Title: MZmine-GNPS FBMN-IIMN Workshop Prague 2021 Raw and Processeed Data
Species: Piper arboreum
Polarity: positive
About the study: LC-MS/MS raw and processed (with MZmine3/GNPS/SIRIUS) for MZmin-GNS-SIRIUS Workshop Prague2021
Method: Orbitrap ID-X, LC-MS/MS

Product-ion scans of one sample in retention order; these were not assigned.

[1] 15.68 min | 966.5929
125.1602 6
172.8325 8
209.1170 44
219.1749 12
221.9929 9
237.1126 100
293.1773 9
310.7258 10
554.7394 11
562.7143 10
740.9844 10
966.6029 12

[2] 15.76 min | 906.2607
104.1065 6
133.0267 5
149.0445 58
167.0551 26
221.0845 56
225.0430 46
227.0231 10
239.0959 40
241.9520 7
268.9782 19
281.0520 27
285.0097 70
299.0618 80
305.9808 30
341.0183 33
344.9759 22
355.0686 46
359.0283 100
415.0387 9
418.9922 19
764.2289 9

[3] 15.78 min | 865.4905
95.0850 4
204.0324 6
277.2168 25
287.0100 7
363.2152 9
395.2410 13
409.2191 28
637.4761 36
681.4625 14
683.4845 62
727.4699 32
729.4893 100
773.4792 38
775.4958 48
819.4868 54
865.4910 21

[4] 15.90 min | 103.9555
58.0649 33
59.0729 6
60.0805 100
62.9288 49

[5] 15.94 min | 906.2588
114.0728 5
128.1286 4
149.0446 47
162.2108 4
167.0553 25
221.0845 49
225.0431 47
227.0211 11
239.0947 34
268.9780 15
281.0509 25
285.0100 51
299.0620 65
299.8173 5
305.9812 17
317.8405 5
324.9870 11
341.0182 36
342.9954 10
344.9761 17
355.0692 41
359.0284 100
400.9827 11
418.9969 16
443.1744 6
680.6500 5
717.3932 5
883.9320 6

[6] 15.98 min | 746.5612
87.0451 14
89.0607 100
133.0877 47
148.1747 2
177.1142 4
235.1383 2
307.7463 2
361.2386 2

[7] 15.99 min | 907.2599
149.0446 34
150.0446 6
167.0554 20
168.0552 6
221.0848 38
222.0855 13
225.0429 33
226.0433 13
227.0223 9
239.0953 32
240.0956 11
268.9777 14
281.0514 15
282.0516 6
285.0103 39
286.0091 16
299.0621 45
300.0623 23
341.0187 20
342.0165 12
344.9773 13
355.0699 27
356.0704 19
359.0285 64
360.0284 37
418.9952 8
525.2242 6
553.2210 100

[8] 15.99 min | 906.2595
149.0448 43
167.0555 24
221.0847 45
225.0431 44
227.0229 11
239.0952 37
268.9786 14
281.0521 29
283.0316 5
285.0099 45
299.0621 56
303.0176 5
305.9806 17
324.9882 6
325.9236 4
341.0180 33
342.9964 4
344.9767 18
355.0697 42
359.0284 100
399.3598 4
400.9839 7
404.8207 4
415.0361 5
418.9959 15
443.1729 9
705.2024 4
722.7138 5

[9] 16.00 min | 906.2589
149.0448 76
167.0554 37
221.0845 54
225.0435 47
239.0952 51
240.0965 19
268.9776 15
281.0515 29
285.0108 52
287.0083 17
299.0621 67
300.0615 15
301.0581 24
305.9814 26
341.0191 23
343.0148 16
355.0692 41
356.0683 20
357.0681 28
359.0280 100
360.0291 48
361.0253 52
366.3841 12
418.9932 19
500.7839 12
553.2216 56
554.2239 95
743.2131 14

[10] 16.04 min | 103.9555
58.0648 22
59.0727 7
60.0805 100
62.9287 36

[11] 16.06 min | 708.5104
89.0610 8
91.9781 3
96.8920 3
96.9806 3
164.0427 4
383.1463 3
384.1462 5
439.2126 17
440.2162 25
450.3687 3
495.2767 42
496.2794 100
551.3395 11
552.3434 39
608.4094 4

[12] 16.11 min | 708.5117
89.0608 6
133.0879 4
144.8870 1
163.8518 1
281.6919 1
327.0821 1
348.2743 1
383.1468 5
439.0683 1
439.2105 32
495.1486 2
495.1885 3
495.2735 100
551.3374 35
607.3993 7
708.5043 9

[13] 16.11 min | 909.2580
149.0446 15
167.0551 8
221.0852 18
225.0438 16
226.0439 8
239.0950 8
281.0504 7
285.0099 14
286.0086 8
287.0094 8
288.0073 5
299.0598 10
300.0638 10
301.0620 6
341.0180 5
356.0705 8
357.0695 7
359.0297 16
360.0286 12
361.0264 13
420.9949 5
525.2205 8
526.2250 8
527.2250 6
553.2204 41
554.2239 100
555.2261 86
725.3575 6

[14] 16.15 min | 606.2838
402.2169 1
433.2382 2
459.2177 100
460.2255 10
461.2333 9
473.2327 3
487.2461 4
491.2431 3
492.2523 1
501.2280 1
505.2583 7
519.2391 30
531.2388 7
533.2534 2
546.2618 10
547.2700 79
563.2652 4
574.2575 8
576.2365 2
577.2482 1
591.2599 8
606.2831 18

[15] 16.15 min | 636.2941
420.2297 24
433.2377 6
434.2454 4
447.2177 5
448.2595 6
449.2328 7
452.2188 5
459.2181 4
460.2239 9
462.2046 3
474.2400 7
475.2119 51
476.2199 11
477.2271 29
487.2167 3
489.2281 3
492.2505 9
501.2281 2
502.2352 16
503.2428 67
517.2233 3
521.2181 14
535.2322 9
536.2393 6
548.2770 3
549.2844 100
576.2727 4
577.2797 32

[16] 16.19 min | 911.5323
231.2670 4
405.1356 5
465.2099 11
525.3393 10
554.2180 6
555.2264 11
556.2330 10
557.2245 4
627.2614 64
687.3936 39
749.4790 18
911.5317 100

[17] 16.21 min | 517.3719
74.0816 5
95.0391 4
171.0201 17
199.0156 15
255.0780 15
293.0577 42
349.1197 100
405.1826 83
407.8491 4
517.3694 62

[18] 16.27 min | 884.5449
473.1957 26
474.2036 17
475.2117 5
487.2071 2
499.2109 2
500.2183 4
501.1973 3
502.2287 2
505.2218 4
506.2293 9
517.2217 14
519.2062 4
529.2218 3
530.2295 6
533.2169 45
534.2248 6
545.2166 100
546.2244 9
547.2322 62
562.2547 2
563.2275 2
573.2122 4
574.2193 8
577.2418 3
591.2225 4
605.2382 51
606.2458 33
607.2537 2

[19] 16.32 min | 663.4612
111.8695 2
283.7237 2
337.3123 2
344.3974 2
383.1405 16
439.2027 56
495.2650 100
495.3336 2
501.1662 2
527.6935 2
551.3273 12
561.0391 2
663.4635 76

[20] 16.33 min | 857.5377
101.9994 3
115.9211 3
123.0511 3
129.1271 3
361.2348 38
481.2018 16
519.2927 56
579.3140 68
759.4268 30
782.8716 5
857.5369 100

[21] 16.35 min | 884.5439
473.1975 26
474.2055 17
475.2132 4
499.2134 2
500.2206 5
501.2058 2
501.2191 2
502.2322 2
505.2234 4
506.2314 7
517.2236 13
519.2085 3
529.2233 3
530.2309 6
533.2186 45
534.2268 6
545.2187 100
546.2267 9
547.2343 60
562.2567 2
563.2294 2
573.2135 4
574.2213 8
577.2426 3
591.2245 4
605.2401 49
606.2479 34
607.2574 2

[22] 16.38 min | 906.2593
114.0730 5
149.0446 53
167.0553 21
209.0125 3
221.0844 54
225.0429 46
227.0220 11
239.0950 38
267.0008 3
268.9783 15
281.0518 31
285.0099 60
299.0618 69
303.0201 5
305.9801 4
324.9864 10
341.0182 33
342.9969 6
344.9758 18
355.0695 43
359.0282 100
359.0784 4
400.9853 7
415.0376 5
418.9955 19
423.8832 2
429.0924 5
660.5223 2

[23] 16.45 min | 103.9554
58.0648 16
59.0728 6
60.0805 100
62.9287 19

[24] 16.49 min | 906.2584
149.0443 46
150.0447 9
167.0550 21
221.0842 40
222.0844 13
225.0426 38
226.0432 10
227.0214 12
239.0946 36
240.0950 11
268.9785 14
281.0505 18
282.0519 12
285.0096 40
286.0096 18
299.0613 51
300.0624 20
341.0173 25
342.0172 13
344.9762 13
355.0691 29
356.0683 21
359.0276 65
360.0276 39
418.9959 12
419.9950 10
525.2227 11
553.2196 100

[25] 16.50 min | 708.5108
81.9641 1
89.0608 21
133.0876 10
177.1132 1
233.1810 1
383.1468 6
439.2105 26
495.2733 100
496.2755 2
551.3372 36
607.3984 6
708.5040 9

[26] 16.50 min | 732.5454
87.0452 15
89.0608 100
133.0878 50
194.0117 4
654.4601 4
718.6980 4

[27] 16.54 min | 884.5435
473.1962 25
474.2041 17
475.2119 4
499.2109 2
500.2184 4
501.2205 2
502.2336 2
505.2222 3
506.2304 8
517.2223 13
519.2060 3
529.2219 3
530.2297 6
531.2083 2
533.2175 43
534.2260 6
545.2171 100
546.2250 9
547.2330 61
562.2545 2
563.2272 3
573.2122 4
574.2204 8
577.2419 4
591.2219 4
605.2387 51
606.2465 34
607.2541 2

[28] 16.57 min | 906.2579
149.0446 82
167.0552 36
221.0845 64
222.0849 26
225.0429 61
226.0433 18
227.0219 15
239.0954 53
240.0956 18
268.9788 20
281.0512 34
282.0536 14
285.0098 63
286.0105 31
299.0618 78
300.0616 35
324.9865 13
341.0177 34
342.0183 18
344.9751 16
345.9755 15
355.0694 40
356.0698 31
359.0280 100
360.0282 58
418.9958 21
419.9960 14
553.2206 76

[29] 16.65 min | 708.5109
87.0456 1
89.0613 19
133.0762 2
133.0886 11
178.8506 1
180.8398 1
331.6590 1
362.8958 1
383.1497 7
439.2130 25
495.2768 100
551.3406 33
607.4044 5
708.5107 10

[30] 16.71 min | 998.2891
137.8325 4
149.0448 31
167.0561 15
169.2042 4
223.0647 14
225.0433 23
227.0232 10
239.0958 9
254.2238 5
268.9778 36
281.0518 28
285.0103 100
299.0620 52
303.0218 8
324.9876 9
341.0174 36
342.9960 8
344.9785 9
355.0695 77
359.0286 92
400.9856 5
450.0663 6
